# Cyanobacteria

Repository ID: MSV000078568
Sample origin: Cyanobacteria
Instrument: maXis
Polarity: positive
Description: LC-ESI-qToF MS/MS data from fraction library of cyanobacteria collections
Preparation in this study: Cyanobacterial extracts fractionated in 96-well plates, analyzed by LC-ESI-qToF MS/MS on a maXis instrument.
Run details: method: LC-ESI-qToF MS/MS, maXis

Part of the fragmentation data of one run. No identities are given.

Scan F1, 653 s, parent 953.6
Mz:91.0, h:10
Mz:120.2, h:16
Mz:131.9, h:11
Mz:227.0, h:79
Mz:228.0, h:24
Mz:244.0, h:10
Mz:362.9, h:15
Mz:397.2, h:11
Mz:412.3, h:11
Mz:430.9, h:15
Mz:438.5, h:17
Mz:503.3, h:11
Mz:521.3, h:10
Mz:532.8, h:11
Mz:538.2, h:18
Mz:547.2, h:11
Mz:564.3, h:13
Mz:565.2, h:18
Mz:566.9, h:11
Mz:566.9, h:11
Mz:594.2, h:14
Mz:625.2, h:100
Mz:626.2, h:20
Mz:627.2, h:23
Mz:628.2, h:14
Mz:634.9, h:12
Mz:643.2, h:15
Mz:684.0, h:11
Mz:693.2, h:13
Mz:695.2, h:13
Mz:815.8, h:12
Mz:824.8, h:11
Mz:829.0, h:11
Mz:887.3, h:12
Mz:953.5, h:79
Mz:953.7, h:14

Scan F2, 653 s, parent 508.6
Mz:155.9, h:7
Mz:180.1, h:8
Mz:205.9, h:7
Mz:226.9, h:13
Mz:254.3, h:7
Mz:256.3, h:17
Mz:270.3, h:10
Mz:284.3, h:17
Mz:296.3, h:8
Mz:306.9, h:12
Mz:307.9, h:6
Mz:312.3, h:7
Mz:324.3, h:7
Mz:367.2, h:8
Mz:371.2, h:25
Mz:373.2, h:8
Mz:375.8, h:6
Mz:404.2, h:7
Mz:439.2, h:9
Mz:439.2, h:6
Mz:464.5, h:8
Mz:470.8, h:7
Mz:491.5, h:7
Mz:491.6, h:10
Mz:493.5, h:8
Mz:505.3, h:6
Mz:505.8, h:7
Mz:506.1, h:7
Mz:506.5, h:9
Mz:508.3, h:8
Mz:508.5, h:81
Mz:508.6, h:100
Mz:508.7, h:6

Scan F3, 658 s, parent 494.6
Mz:105.0, h:2
Mz:119.4, h:1
Mz:148.0, h:2
Mz:159.0, h:3
Mz:172.5, h:1
Mz:205.1, h:1
Mz:218.9, h:2
Mz:227.0, h:23
Mz:242.3, h:2
Mz:254.3, h:1
Mz:284.8, h:2
Mz:288.9, h:3
Mz:303.8, h:2
Mz:318.0, h:3
Mz:339.2, h:2
Mz:362.9, h:9
Mz:373.0, h:1
Mz:373.2, h:2
Mz:385.2, h:2
Mz:385.2, h:2
Mz:425.1, h:2
Mz:430.9, h:2
Mz:433.3, h:2
Mz:438.5, h:2
Mz:455.3, h:3
Mz:456.4, h:1
Mz:459.3, h:2
Mz:474.4, h:2
Mz:475.3, h:2
Mz:488.6, h:2
Mz:491.3, h:1
Mz:491.5, h:2
Mz:492.6, h:3
Mz:493.0, h:2
Mz:493.1, h:2
Mz:494.6, h:100

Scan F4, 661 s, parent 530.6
Mz:48.7, h:4
Mz:92.3, h:3
Mz:105.9, h:3
Mz:118.0, h:3
Mz:168.6, h:3
Mz:187.3, h:4
Mz:190.9, h:4
Mz:203.2, h:4
Mz:227.0, h:60
Mz:229.0, h:4
Mz:252.2, h:5
Mz:258.9, h:3
Mz:275.2, h:3
Mz:282.3, h:3
Mz:322.5, h:4
Mz:329.9, h:4
Mz:362.9, h:8
Mz:380.8, h:4
Mz:395.2, h:4
Mz:397.1, h:3
Mz:430.9, h:6
Mz:455.3, h:3
Mz:465.2, h:3
Mz:468.0, h:4
Mz:488.9, h:3
Mz:498.3, h:4
Mz:515.1, h:4
Mz:526.3, h:4
Mz:527.6, h:3
Mz:528.4, h:3
Mz:528.5, h:3
Mz:528.6, h:4
Mz:530.2, h:3
Mz:530.5, h:100
Mz:530.6, h:7

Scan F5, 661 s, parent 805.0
Mz:47.6, h:10
Mz:54.6, h:10
Mz:76.8, h:8
Mz:92.8, h:11
Mz:94.2, h:11
Mz:105.5, h:10
Mz:146.1, h:12
Mz:159.0, h:32
Mz:169.0, h:8
Mz:216.9, h:8
Mz:227.0, h:100
Mz:243.9, h:9
Mz:295.9, h:9
Mz:336.6, h:9
Mz:338.9, h:8
Mz:362.9, h:20
Mz:416.8, h:10
Mz:430.9, h:27
Mz:431.9, h:9
Mz:465.2, h:11
Mz:498.9, h:26
Mz:503.2, h:9
Mz:515.8, h:8
Mz:547.2, h:9
Mz:558.9, h:8
Mz:561.2, h:11
Mz:567.9, h:8
Mz:592.9, h:8
Mz:603.5, h:9
Mz:652.8, h:8
Mz:666.8, h:8
Mz:688.4, h:8
Mz:703.3, h:11
Mz:737.6, h:8
Mz:771.9, h:8
Mz:801.7, h:8

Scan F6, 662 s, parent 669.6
Mz:119.1, h:4
Mz:154.8, h:4
Mz:159.0, h:8
Mz:186.7, h:4
Mz:213.9, h:4
Mz:224.5, h:6
Mz:227.0, h:43
Mz:227.5, h:6
Mz:228.0, h:4
Mz:233.0, h:6
Mz:251.2, h:5
Mz:259.1, h:4
Mz:294.9, h:8
Mz:300.7, h:7
Mz:310.3, h:4
Mz:311.3, h:4
Mz:313.2, h:5
Mz:362.9, h:14
Mz:430.9, h:11
Mz:439.9, h:4
Mz:445.0, h:4
Mz:455.5, h:4
Mz:498.9, h:6
Mz:559.6, h:4
Mz:566.9, h:4
Mz:583.9, h:4
Mz:601.0, h:4
Mz:634.9, h:6
Mz:640.4, h:4
Mz:666.3, h:5
Mz:666.7, h:4
Mz:667.0, h:5
Mz:667.4, h:4
Mz:667.5, h:6
Mz:669.5, h:100
Mz:669.6, h:5

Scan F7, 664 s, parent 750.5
Mz:159.0, h:3
Mz:227.0, h:4
Mz:631.4, h:2
Mz:655.3, h:3
Mz:688.8, h:2
Mz:693.3, h:7
Mz:694.4, h:3
Mz:695.4, h:3
Mz:709.4, h:100
Mz:710.4, h:36
Mz:711.4, h:49
Mz:712.4, h:23
Mz:713.4, h:2
Mz:714.0, h:2
Mz:747.5, h:3

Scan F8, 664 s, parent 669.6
Mz:159.0, h:9
Mz:185.1, h:4
Mz:214.1, h:4
Mz:227.0, h:19
Mz:227.9, h:4
Mz:232.9, h:3
Mz:237.4, h:4
Mz:243.2, h:4
Mz:252.9, h:4
Mz:267.0, h:3
Mz:272.7, h:3
Mz:285.0, h:3
Mz:301.2, h:3
Mz:330.2, h:5
Mz:362.9, h:8
Mz:369.0, h:3
Mz:430.9, h:3
Mz:441.1, h:3
Mz:443.3, h:3
Mz:446.3, h:4
Mz:483.2, h:4
Mz:498.9, h:7
Mz:503.3, h:3
Mz:537.9, h:3
Mz:608.0, h:3
Mz:625.0, h:4
Mz:625.1, h:3
Mz:634.9, h:3
Mz:666.5, h:4
Mz:667.0, h:3
Mz:667.5, h:3
Mz:669.3, h:5
Mz:669.5, h:100
Mz:669.6, h:4
Mz:669.8, h:4
Mz:669.9, h:3

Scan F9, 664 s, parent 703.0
Mz:142.9, h:5
Mz:149.1, h:5
Mz:159.0, h:19
Mz:160.0, h:5
Mz:160.0, h:5
Mz:184.9, h:5
Mz:201.0, h:6
Mz:219.8, h:6
Mz:226.9, h:50
Mz:227.9, h:6
Mz:290.0, h:5
Mz:294.9, h:8
Mz:298.9, h:6
Mz:305.1, h:5
Mz:362.9, h:17
Mz:363.9, h:11
Mz:382.9, h:5
Mz:401.0, h:5
Mz:417.2, h:5
Mz:430.9, h:100
Mz:431.9, h:11
Mz:432.9, h:5
Mz:433.0, h:5
Mz:498.9, h:23
Mz:499.9, h:7
Mz:566.9, h:24
Mz:567.9, h:8
Mz:568.9, h:9
Mz:669.4, h:6
Mz:669.5, h:7
Mz:669.8, h:6
Mz:670.0, h:15
Mz:670.5, h:8
Mz:671.0, h:5
Mz:699.5, h:6
Mz:699.5, h:6

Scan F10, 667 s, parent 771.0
Mz:56.7, h:6
Mz:74.6, h:7
Mz:118.8, h:6
Mz:159.0, h:27
Mz:161.1, h:8
Mz:184.3, h:6
Mz:185.1, h:6
Mz:201.0, h:7
Mz:227.0, h:100
Mz:228.0, h:13
Mz:294.9, h:10
Mz:302.9, h:6
Mz:326.9, h:7
Mz:346.8, h:6
Mz:352.9, h:6
Mz:362.9, h:21
Mz:363.9, h:6
Mz:393.1, h:6
Mz:430.9, h:37
Mz:431.9, h:14
Mz:439.5, h:6
Mz:458.3, h:6
Mz:469.9, h:6
Mz:498.9, h:37
Mz:499.9, h:8
Mz:500.9, h:9
Mz:525.3, h:6
Mz:532.9, h:6
Mz:566.9, h:27
Mz:567.9, h:11
Mz:634.9, h:19
Mz:635.9, h:7
Mz:662.5, h:8
Mz:702.9, h:9
Mz:703.4, h:7
Mz:770.8, h:9

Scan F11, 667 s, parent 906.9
Mz:87.3, h:8
Mz:142.9, h:9
Mz:159.0, h:16
Mz:175.0, h:9
Mz:205.9, h:7
Mz:208.3, h:9
Mz:213.1, h:8
Mz:225.4, h:10
Mz:226.9, h:100
Mz:228.0, h:8
Mz:253.3, h:8
Mz:264.2, h:9
Mz:294.9, h:11
Mz:336.9, h:8
Mz:362.9, h:40
Mz:420.9, h:8
Mz:430.9, h:9
Mz:456.8, h:8
Mz:498.9, h:27
Mz:521.3, h:7
Mz:524.8, h:14
Mz:560.9, h:8
Mz:566.2, h:9
Mz:566.9, h:20
Mz:634.9, h:31
Mz:635.9, h:12
Mz:702.9, h:23
Mz:770.8, h:8
Mz:771.8, h:15
Mz:838.8, h:11
Mz:838.8, h:8
Mz:863.4, h:8
Mz:903.5, h:8
Mz:903.6, h:8
Mz:903.7, h:8
Mz:906.8, h:8

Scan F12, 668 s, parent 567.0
Mz:81.8, h:4
Mz:99.5, h:4
Mz:100.0, h:5
Mz:101.8, h:5
Mz:130.7, h:4
Mz:159.0, h:26
Mz:162.9, h:5
Mz:184.9, h:4
Mz:226.5, h:4
Mz:227.0, h:100
Mz:256.3, h:4
Mz:268.2, h:4
Mz:294.9, h:20
Mz:299.3, h:4
Mz:324.4, h:4
Mz:362.6, h:4
Mz:362.9, h:68
Mz:363.9, h:9
Mz:364.9, h:4
Mz:383.2, h:4
Mz:415.0, h:5
Mz:430.3, h:4
Mz:430.9, h:49
Mz:431.9, h:5
Mz:498.9, h:5
Mz:522.6, h:5
Mz:523.6, h:4
Mz:524.8, h:4
Mz:525.3, h:4
Mz:529.3, h:4
Mz:530.5, h:6
Mz:532.4, h:6
Mz:563.3, h:4
Mz:563.8, h:4
Mz:564.4, h:5
Mz:566.7, h:4
